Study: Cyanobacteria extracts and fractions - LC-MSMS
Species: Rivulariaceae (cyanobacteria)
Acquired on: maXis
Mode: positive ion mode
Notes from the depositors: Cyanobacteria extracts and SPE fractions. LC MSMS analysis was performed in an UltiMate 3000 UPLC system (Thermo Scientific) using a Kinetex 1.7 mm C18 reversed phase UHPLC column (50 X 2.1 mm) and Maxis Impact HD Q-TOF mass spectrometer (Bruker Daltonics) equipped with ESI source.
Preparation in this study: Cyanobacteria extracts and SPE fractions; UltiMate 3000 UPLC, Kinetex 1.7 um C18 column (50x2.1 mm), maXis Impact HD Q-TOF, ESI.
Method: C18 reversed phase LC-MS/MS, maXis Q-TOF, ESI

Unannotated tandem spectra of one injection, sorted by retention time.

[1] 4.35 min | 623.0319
strong (>30%): 477.9856 540.0043 623.0316
medium (5-30%): 289.9315 331.9442 351.9503 393.9632 413.9700 415.9666 455.9835 475.9880 541.0066 558.0151
weak (<5%): 290.9143 291.9266 353.9466 395.9587 457.9802 478.9832

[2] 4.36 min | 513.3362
strong (>30%): 513.3371
medium (5-30%): 215.0677 217.0903 303.1285 304.1372
weak (<5%): 171.0431 171.0962 177.0629 191.0812 200.0889 209.1028 229.0514 248.0900 249.1253 280.9033 311.0975 323.1635 337.1555 366.2774 396.9953 407.2110 409.1559 411.2247 437.1964 511.2563

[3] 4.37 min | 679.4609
strong (>30%): 679.4620
weak (<5%): 99.0454 117.9671 123.0513 151.0873 179.1189 191.1198 206.0008 223.1521 230.9848 253.0606 289.1129 304.9276 337.1558 454.8708 677.3842

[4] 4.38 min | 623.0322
strong (>30%): 477.9859 540.0040 623.0317
medium (5-30%): 289.9308 331.9447 351.9509 393.9635 413.9716 415.9662 455.9833 457.9781 475.9890 541.0051 558.0155
weak (<5%): 269.9235 352.9356 353.9488 395.9586 478.9864

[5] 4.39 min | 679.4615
strong (>30%): 679.4622
weak (<5%): 85.0321 129.0280 129.0676 183.1182 307.1389 369.1926 531.9775 602.0255 622.0235 677.3715 677.4596

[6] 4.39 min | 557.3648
strong (>30%): 557.3630
medium (5-30%): 215.0710 259.0988 347.1573
weak (<5%): 171.0442 260.1044 261.1212 275.1421 288.9050 303.1296 305.1382 348.1631 349.1694 365.2564 431.0959 437.1397 453.3149

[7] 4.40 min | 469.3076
strong (>30%): 469.3079
medium (5-30%): 154.9621 163.0488 215.0699 217.0861 259.1003
weak (<5%): 140.0514 158.9771 191.0820 224.9200 244.0276 253.1189 261.1144 303.1212 383.1376 408.2836 409.2910

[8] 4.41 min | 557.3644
strong (>30%): 557.3642
medium (5-30%): 259.0996 303.1291 347.1579
weak (<5%): 171.0390 173.0587 215.0699 216.0726 217.0856 250.0826 260.0975 261.1138 304.1330 305.1391 321.2305 348.1612 349.1663 365.2577 388.0308 409.2908 410.2965 453.3096 497.3356

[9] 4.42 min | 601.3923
strong (>30%): 601.3924
medium (5-30%): 303.1294 391.1856
weak (<5%): 171.0402 213.0057 215.0691 259.0994 260.1015 261.1181 262.9076 281.1451 303.9310 304.1335 305.1453 337.0944 347.1604 348.1698 392.1914 393.2023 409.2829 427.1804 453.3176 497.3431

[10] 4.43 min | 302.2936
strong (>30%): 302.2933
medium (5-30%): 102.0621 162.9491 180.9634 284.2818
weak (<5%): 88.0415 106.0559 150.0744 165.9517 183.0962 206.9478 240.2480 244.9561 259.2668

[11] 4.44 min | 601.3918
strong (>30%): 601.3918
medium (5-30%): 215.0721 259.0995 303.1294 347.1569 391.1886
weak (<5%): 129.0283 163.0496 217.0854 261.1113 282.1500 305.1430 348.1605 349.1795 366.2571 392.1830 446.1189 453.3239 475.0046 558.0278 599.3326

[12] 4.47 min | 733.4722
strong (>30%): 733.4731
weak (<5%): 87.0113 93.0361 97.0314 107.0546 147.0903 151.0887 165.1072 179.1187 183.1158 191.1206 207.0831 223.1491 259.1019 291.1555 303.1295 309.1653 311.1494 347.1557 387.2053 391.1866 393.2073 417.1722 421.1607 421.2096 432.2252 435.2169 479.2398 497.3427 498.3406 523.2812 537.9158 585.3573 644.0140 691.4344 730.4104
